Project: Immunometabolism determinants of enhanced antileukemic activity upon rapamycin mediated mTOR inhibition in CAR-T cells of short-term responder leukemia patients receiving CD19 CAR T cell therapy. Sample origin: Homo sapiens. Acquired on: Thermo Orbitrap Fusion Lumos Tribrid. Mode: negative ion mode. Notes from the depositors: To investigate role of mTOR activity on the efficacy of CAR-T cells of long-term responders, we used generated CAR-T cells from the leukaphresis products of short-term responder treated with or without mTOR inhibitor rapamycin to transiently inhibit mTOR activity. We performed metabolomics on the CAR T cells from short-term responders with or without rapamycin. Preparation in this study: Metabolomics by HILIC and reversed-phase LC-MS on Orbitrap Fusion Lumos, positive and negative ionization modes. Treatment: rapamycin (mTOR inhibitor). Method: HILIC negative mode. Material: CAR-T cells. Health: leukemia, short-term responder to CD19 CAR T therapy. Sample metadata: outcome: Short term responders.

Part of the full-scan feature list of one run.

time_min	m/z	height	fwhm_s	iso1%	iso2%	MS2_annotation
10.90	320.030	6.7e5	7	12	-
10.90	236.049	6.0e5	4	-	-
10.90	368.091	4.7e5	3	-	-
10.91	255.056	1.1e6	6	3	-
10.91	120.038	6.4e5	6	-	-
10.92	73.030	8.8e5	4	-	-
10.93	433.133	1.1e6	4	9	-
10.94	411.151	1.4e6	5	8	4
10.95	117.019	3.3e6	8	5	1	C4H5O4-
10.95	73.029	9.3e5	244	-	-
10.95	161.046	5.5e5	5	8	5	Meglutol, C6H10O5 [M-H]-
10.96	119.035	1.0e6	12	-	-
10.96	389.169	5.2e5	4	9	-
10.96	79.957	4.7e5	3	-	-
10.97	237.091	1.5e8	5	9	5	C8H18N2O4S [M-H]-
10.97	497.172	6.6e6	4	19	8
10.97	287.994	2.4e6	10	13	-
10.97	475.190	2.0e6	4	21	9
10.97	145.051	1.0e6	4	7	-	C6H9O4-
11.00	411.057	1.0e6	4	18	21
11.00	89.024	7.5e5	39	-	-	C3H5O3-
11.01	319.094	3.5e6	6	11	4
11.01	112.986	3.4e6	19	-	-	C2F3O2-
11.01	322.069	1.4e6	8	7	3
11.01	182.989	1.1e6	211	-	-	C3HF6O2-
11.01	401.098	7.0e5	6	15	5
11.02	119.017	6.2e5	32	-	-
11.03	127.001	7.2e5	9	-	-
11.04	223.020	7.3e5	27	6	8
11.05	146.966	8.4e5	4	-	-
11.07	305.023	6.8e5	19	10	5
11.10	142.020	6.4e5	35	-	-
11.11	146.966	8.8e5	23	-	-
11.12	127.001	6.9e5	31	-	-
11.18	112.986	3.1e6	27	-	-	C2F3O2-
11.32	155.002	8.6e5	27	-	-
11.41	155.002	9.0e5	8	-	-
11.41	85.004	5.2e5	22	-	-	C2HN2O2-
11.45	193.065	3.1e6	4	6	4
11.45	119.035	5.6e5	24	-	-
11.50	117.019	5.1e5	14	-	-	C4H5O4-
11.55	165.019	2.0e6	5	8	-	C8H5O4-
11.55	155.002	8.9e5	3	-	-
11.55	117.019	5.6e5	3	-	-	C4H5O4-
11.55	254.961	4.7e5	47	-	-
11.61	245.043	2.5e6	4	6	2	C6H14O8P-
11.62	172.036	7.0e5	4	10	-
11.63	112.986	3.2e6	159	-	-	C2F3O2-
11.64	119.017	6.2e5	33	-	-
11.77	155.002	9.9e5	23	-	-
11.77	310.902	4.9e5	28	-	-
11.78	98.972	5.3e5	51	-	-
11.79	196.994	8.2e5	79	-	-
11.79	256.961	6.9e5	40	-	-
11.79	292.892	6.1e5	28	-	-
11.79	116.929	4.8e5	33	-	-
11.79	96.976	4.8e5	26	-	-
11.84	316.117	4.0e6	4	11	2	C8H20NO6P [M+CH3COO]-
11.84	242.080	3.6e6	4	7	2	C7H17NO6P-
11.84	121.044	6.7e5	77	-	-
11.85	145.062	1.6e7	7	6	1	C5H9N2O3-
11.85	127.051	1.0e6	6	5	-	C5H7N2O2-
11.85	402.165	7.0e5	4	15	2
11.87	313.113	1.6e6	5	9	1
11.87	319.027	1.3e6	6	10	11
11.87	227.065	1.2e6	8	7	1
11.90	104.035	2.1e6	3	-	-	C3H6NO3-
11.94	179.056	6.3e6	4	6	1	C6H11O6-
11.94	239.077	5.2e6	4	9	2	C8H15O8-
11.94	104.035	2.8e6	4	3	1	C3H6NO3-
11.94	174.041	2.1e6	4	6	1
11.94	215.033	1.7e6	4	7	32
11.94	117.019	1.3e6	28	-	-	C4H5O4-
11.94	284.099	4.8e5	4	10	-
11.96	131.046	8.5e5	2	-	-
12.01	131.046	3.3e6	5	4	1
12.04	214.049	9.3e6	4	6	1
12.04	296.052	6.0e5	4	7	-
12.05	131.046	2.9e6	2	-	-
12.08	131.046	2.7e6	4	-	-
12.09	155.002	9.7e5	11	-	-
12.10	85.004	5.3e5	14	-	-	C2HN2O2-
12.12	208.935	1.2e6	25	-	-
12.12	210.931	6.4e5	24	-	-
12.12	286.912	5.6e5	23	-	-
12.14	172.958	3.8e6	31	-	-
12.14	232.925	2.6e6	30	-	-
12.14	292.892	7.3e5	25	-	-
12.14	154.947	7.0e5	65	-	-
12.14	96.976	4.9e5	26	-	-
12.15	234.976	7.0e5	48	-	-
12.15	174.954	5.8e5	30	-	-
12.15	310.902	5.8e5	25	-	-
12.15	234.921	4.7e5	25	-	-
12.18	98.972	5.8e5	30	-	-
12.18	232.979	5.4e5	30	-	-
12.21	119.017	5.5e5	19	-	-
12.23	119.035	8.2e5	163	-	-
12.23	428.059	9.2e5	9	13	3
12.24	346.056	1.2e7	9	11	2
12.24	117.019	1.3e6	15	-	-	C4H5O4-
12.25	116.929	5.6e5	25	-	-
12.26	171.006	1.4e6	8	3	-	C3H8O6P-
12.27	155.002	1.1e6	15	-	-
12.27	78.959	5.2e5	6	-	-
12.28	101.024	5.6e5	7	6	-	C4H5O3-
12.33	323.029	2.7e6	8	9	2
12.38	138.971	8.8e5	8	2	4
12.39	168.028	7.1e5	6	-	-
12.40	146.046	4.5e7	5	6	1	C5H8NO4-
12.40	315.081	3.3e6	4	10	2
12.40	337.063	1.4e6	4	12	2
12.40	359.045	6.4e5	4	12	-
12.41	102.056	3.8e6	5	4	-
12.41	128.035	3.6e6	5	5	-	C5H6NO3-
12.44	96.970	1.9e6	2	-	-
12.44	266.005	9.4e5	5	5	-
12.45	78.959	1.6e6	2	-	-
12.45	155.002	7.3e5	6	-	-
12.45	244.023	7.4e5	4	5	-	C5H11NO8P-
12.47	191.020	1.8e7	52	7	1	Citric acid, C6H8O7 [M-H]-
12.47	195.045	1.4e7	54	-	-
12.48	174.947	1.6e6	24	-	-
12.48	111.009	1.2e6	51	-	-	C5H3O3-
12.48	336.888	6.4e5	24	-	-
12.49	155.002	5.8e5	9	-	-
12.50	78.959	7.3e6	4	-	-
12.51	96.970	1.5e7	2	0	-
12.52	194.947	8.5e6	12	-	-
12.52	176.936	4.3e6	13	-	-
12.52	254.913	1.9e6	15	-	-
12.52	292.924	1.6e6	8	-	-
12.52	216.928	1.6e6	23	-	-
12.52	314.906	1.3e6	15	-	-
12.52	334.880	6.1e5	8	6	-
12.52	412.883	5.4e5	12	-	-
12.52	236.903	5.2e5	15	-	-
12.53	96.970	1.6e7	2	-	-
12.53	78.959	7.5e6	6	-	-
12.55	198.918	6.1e5	24	-	-
12.56	96.970	1.5e7	6	-	-	H2O4P-
12.59	132.030	2.3e6	11	5	-	C4H7NO4 [M-H]-
12.61	78.959	5.8e6	2	-	-
12.64	322.045	5.0e5	7	9	-
12.66	362.051	1.3e6	6	11	2
12.67	96.970	1.1e7	12	-	-	H2O4P-
12.67	196.048	9.9e5	54	-	-
12.68	78.959	5.2e6	10	-	-
12.69	558.065	5.8e5	4	18	5	C15H22N5O14P2-
12.72	259.022	1.1e6	11	7	2
12.75	333.059	3.2e6	4	10	2	C9H18O11P-
12.75	606.075	9.5e5	4	19	5
12.80	155.002	6.1e5	11	-	-
12.82	96.960	2.1e6	5	-	-
12.83	155.002	6.4e5	7	-	-
12.84	78.959	3.8e6	5	-	-
12.84	337.083	6.7e5	4	12	3
12.86	96.969	7.3e6	24	-	-	H2O4P-
12.89	96.960	1.8e7	5	0	5
12.89	96.969	3.7e6	2	-	-	H2O4P-
12.89	194.928	1.4e6	3	-	-
12.89	194.937	8.7e5	5	-	-
12.94	354.061	1.3e6	4	10	3
12.95	155.002	6.4e5	2	-	-
12.97	78.959	2.7e6	8	-	-
13.00	338.067	6.4e5	4	11	4
13.05	78.959	2.5e6	3	-	-
13.09	78.959	2.2e6	2	-	-
13.11	78.959	2.2e6	7	-	-
13.24	133.014	1.0e6	31	5	-	Malic acid, C4H6O5 [M-H]-
13.25	78.959	1.8e6	3	-	-
13.29	78.959	1.6e6	3	-	-
13.32	96.970	3.9e6	17	0	-
13.35	172.958	1.0e6	119	-	-
13.36	89.025	1.0e6	4	-	-	C3H5O3-
13.44	78.959	1.1e6	37	-	-
13.45	201.026	2.6e6	23	-	-
13.48	155.002	7.8e5	42	-	-
13.49	202.027	5.7e5	22	-	-
13.61	96.970	2.1e6	2	-	-
13.67	96.970	2.0e6	12	-	-
13.91	217.003	3.5e6	106	-	-
14.01	232.975	2.7e6	92	-	-
14.18	112.986	1.9e6	3	-	-
14.27	268.942	5.5e5	90	-	-
14.54	96.970	1.2e6	3	-	-
14.54	119.035	6.0e5	28	-	-
14.64	96.970	1.2e6	8	-	-
14.75	96.970	1.2e6	3	-	-
14.79	155.002	6.2e5	16	-	-
14.90	283.264	6.8e5	20	20	-
14.97	155.002	6.2e5	5	-	-
14.98	119.035	7.0e5	22	-	-
14.98	75.009	5.2e5	66	-	-
14.99	89.024	1.5e6	101	-	-	C3H5O3-
15.01	98.025	1.6e6	2	-	-	C4H4NO2-
15.02	75.009	1.2e6	14	-	-
15.06	98.025	1.8e6	17	5	-	C4H4NO2-
15.08	83.025	2.1e6	8	-	-	C3H3N2O-
15.19	83.025	2.3e6	2	-	-	C3H3N2O-
15.25	191.020	1.2e6	18	7	1	Citric acid, C6H8O7 [M-H]-
15.28	83.025	4.4e6	3	4	1	C3H3N2O-
15.28	122.036	7.5e5	3	5	-	C5H4N3O-
15.28	90.010	4.8e5	4	4	10
15.29	95.025	8.3e5	5	5	-	C4H3N2O-
15.29	92.025	8.2e5	4	4	23
15.29	107.025	6.8e5	5	5	3	C5H3N2O-
15.29	148.052	6.2e5	4	6	-	C7H6N3O-
15.29	136.052	5.9e5	5	6	-	C6H6N3O-
15.29	134.036	5.5e5	4	6	3	C6H4N3O-
15.30	106.041	7.3e6	5	5	1	C5H4N3-
15.30	109.041	2.5e6	5	6	1
15.30	91.030	1.4e6	5	6	3	C5H3N2-
15.30	97.041	7.1e5	5	4	-
15.30	82.030	6.3e5	6	5	26	C4H4NO-
15.30	124.052	5.2e5	5	5	5
15.30	130.041	4.7e5	5	7	-	C7H4N3-
15.31	96.970	1.5e6	13	-	-
15.34	78.959	7.4e5	18	-	-
